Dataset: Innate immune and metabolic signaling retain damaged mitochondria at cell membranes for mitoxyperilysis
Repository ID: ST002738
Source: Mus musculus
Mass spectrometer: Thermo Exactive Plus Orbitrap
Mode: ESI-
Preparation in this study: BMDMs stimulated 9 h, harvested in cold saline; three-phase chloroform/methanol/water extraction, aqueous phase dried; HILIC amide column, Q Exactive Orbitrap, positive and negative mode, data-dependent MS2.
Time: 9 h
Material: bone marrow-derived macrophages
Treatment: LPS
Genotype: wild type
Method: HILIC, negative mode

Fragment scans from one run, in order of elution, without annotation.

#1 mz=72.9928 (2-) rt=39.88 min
51.563 / 1; 62.357 / 1; 63.690 / 1; 65.536 / 1; 70.414 / 1; 70.810 / 1; 72.993 / 100; 80.602 / 1

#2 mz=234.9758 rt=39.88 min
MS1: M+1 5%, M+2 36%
59.013 / 100; 131.973 / 8; 175.963 / 5

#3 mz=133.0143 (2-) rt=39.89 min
59.013 / 4; 71.013 / 42; 72.993 / 11; 75.008 / 3; 89.024 / 6; 115.004 / 100; 133.014 / 46

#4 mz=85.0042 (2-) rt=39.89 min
55.281 / 1; 55.782 / 2; 57.134 / 1; 57.993 / 13; 60.296 / 1; 68.904 / 2; 71.450 / 2; 73.319 / 2; 73.847 / 2; 76.389 / 1; 85.004 / 100; 86.875 / 2

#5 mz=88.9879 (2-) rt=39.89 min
50.052 / 5; 54.072 / 5; 56.377 / 5; 59.013 / 100; 60.993 / 63; 65.708 / 6; 67.420 / 6; 68.623 / 5; 69.789 / 5; 71.328 / 6; 75.816 / 5; 80.739 / 5; 88.988 / 33; 90.507 / 5; 97.820 / 6; 98.608 / 5; 108.776 / 6

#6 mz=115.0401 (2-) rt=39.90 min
55.664 / 2; 59.013 / 17; 71.014 / 14; 71.050 / 100; 73.040 / 3; 79.138 / 2; 82.768 / 2; 85.908 / 2; 88.948 / 2; 93.580 / 2; 97.030 / 17; 105.146 / 2; 108.431 / 2; 115.040 / 71; 127.417 / 2

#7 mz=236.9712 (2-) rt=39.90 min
59.013 / 100; 133.968 / 11; 177.958 / 5; 194.982 / 10

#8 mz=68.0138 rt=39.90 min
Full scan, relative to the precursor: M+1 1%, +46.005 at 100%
50.003 / 59; 65.998 / 4; 68.014 / 100

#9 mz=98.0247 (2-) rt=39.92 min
53.585 / 1; 66.615 / 1; 67.770 / 1; 74.425 / 1; 76.128 / 1; 80.725 / 1; 98.025 / 100; 103.808 / 1

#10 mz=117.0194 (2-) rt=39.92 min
59.013 / 3; 73.029 / 100; 99.009 / 9; 117.019 / 23

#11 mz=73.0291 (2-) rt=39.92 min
50.765 / 1; 57.416 / 1; 57.453 / 1; 57.661 / 1; 57.967 / 1; 62.499 / 1; 73.029 / 100

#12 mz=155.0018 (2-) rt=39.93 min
50.097 / 32; 51.109 / 33; 57.948 / 38; 58.233 / 42; 58.892 / 36; 59.013 / 100; 59.984 / 34; 64.566 / 39; 64.922 / 44; 73.063 / 38; 77.839 / 38; 78.600 / 36; 81.204 / 47; 84.663 / 40; 92.423 / 39; 95.050 / 51; 101.629 / 42; 111.082 / 83; 113.061 / 61; 171.003 / 46; 172.958 / 78

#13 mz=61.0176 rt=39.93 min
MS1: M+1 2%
60.988 / 9; 60.993 / 4; 61.018 / 100

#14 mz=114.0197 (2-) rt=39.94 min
56.897 / 4; 57.457 / 4; 62.498 / 4; 62.914 / 4; 63.978 / 5; 65.437 / 5; 68.406 / 5; 72.009 / 22; 72.993 / 20; 94.093 / 5; 96.009 / 100; 102.854 / 5; 108.551 / 5; 111.539 / 4; 114.020 / 50

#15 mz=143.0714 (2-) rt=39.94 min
50.199 / 4; 53.961 / 4; 54.233 / 4; 54.888 / 3; 57.034 / 10; 59.013 / 30; 60.493 / 4; 61.105 / 4; 62.069 / 4; 63.106 / 4; 63.766 / 4; 64.901 / 4; 65.927 / 4; 68.248 / 4; 70.340 / 4; 71.050 / 7; 73.029 / 9; 77.581 / 4; 77.943 / 5; 82.953 / 4; 83.050 / 12; 97.066 / 9; 99.045 / 7; 99.082 / 22; 118.437 / 6; 125.061 / 25; 143.072 / 100

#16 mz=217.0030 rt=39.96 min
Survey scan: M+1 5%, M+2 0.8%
59.013 / 100; 174.993 / 40; 217.003 / 8

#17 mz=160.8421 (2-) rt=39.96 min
55.433 / 1; 57.034 / 1; 59.013 / 1; 73.029 / 1; 91.634 / 1; 109.996 / 1; 110.435 / 1; 116.159 / 1; 160.842 / 100; 167.208 / 1

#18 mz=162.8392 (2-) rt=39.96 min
58.359 / 1; 85.038 / 1; 85.051 / 1; 89.641 / 1; 93.480 / 1; 105.378 / 1; 119.050 / 4; 152.670 / 1; 162.839 / 100

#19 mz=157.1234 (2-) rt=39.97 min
52.902 / 1; 53.559 / 1; 54.436 / 1; 54.691 / 1; 56.946 / 2; 57.224 / 2; 59.013 / 6; 75.008 / 4; 87.049 / 2; 90.666 / 2; 96.253 / 1; 97.066 / 11; 101.948 / 1; 108.848 / 1; 111.082 / 2; 113.061 / 3; 113.097 / 8; 113.243 / 1; 114.714 / 2; 116.958 / 2; 135.730 / 2; 139.077 / 10; 153.338 / 2; 157.123 / 100; 173.450 / 2

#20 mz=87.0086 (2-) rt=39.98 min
56.266 / 12; 63.645 / 13; 71.062 / 11; 73.848 / 12; 78.772 / 13; 80.655 / 14; 85.421 / 12; 87.009 / 100; 89.472 / 12; 95.139 / 12; 95.967 / 11; 96.377 / 14

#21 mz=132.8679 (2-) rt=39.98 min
59.013 / 3; 71.013 / 39; 72.993 / 11; 89.024 / 7; 115.004 / 100; 132.868 / 51

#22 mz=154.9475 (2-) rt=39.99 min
61.039 / 1; 62.801 / 2; 64.932 / 1; 66.123 / 2; 80.574 / 2; 86.702 / 2; 88.165 / 2; 92.232 / 1; 111.030 / 2; 127.847 / 2; 139.892 / 2; 141.182 / 2; 154.948 / 100; 157.422 / 2; 158.512 / 2; 172.958 / 2

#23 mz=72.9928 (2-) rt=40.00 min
50.852 / 1; 52.967 / 1; 52.988 / 1; 53.043 / 1; 62.797 / 1; 64.272 / 1; 67.852 / 1; 71.416 / 1; 72.993 / 100

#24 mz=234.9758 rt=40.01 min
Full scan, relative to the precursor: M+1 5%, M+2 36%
59.013 / 100; 131.973 / 8; 175.963 / 8

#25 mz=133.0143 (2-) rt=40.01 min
59.013 / 3; 71.013 / 44; 72.993 / 10; 75.008 / 3; 89.024 / 6; 115.004 / 100; 133.014 / 40

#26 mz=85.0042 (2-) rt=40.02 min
50.087 / 1; 53.430 / 1; 54.935 / 1; 57.432 / 1; 57.993 / 11; 58.214 / 2; 60.399 / 2; 62.129 / 2; 62.615 / 2; 62.752 / 2; 72.692 / 2; 74.995 / 2; 85.004 / 100

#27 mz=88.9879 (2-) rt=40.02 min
50.132 / 4; 51.539 / 5; 53.177 / 6; 56.878 / 4; 59.013 / 100; 60.145 / 5; 60.993 / 81; 71.014 / 6; 81.425 / 6; 86.807 / 6; 88.988 / 36; 91.111 / 5; 91.675 / 5; 94.367 / 5; 101.733 / 5; 102.009 / 5; 102.480 / 5; 107.235 / 5

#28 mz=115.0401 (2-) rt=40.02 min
59.013 / 19; 69.034 / 2; 71.013 / 14; 71.050 / 100; 97.029 / 16; 115.040 / 46

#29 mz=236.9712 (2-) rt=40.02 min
59.013 / 100; 133.968 / 9; 177.958 / 8; 194.982 / 10

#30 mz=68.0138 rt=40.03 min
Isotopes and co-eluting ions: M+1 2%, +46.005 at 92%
50.003 / 56; 65.998 / 2; 68.014 / 100
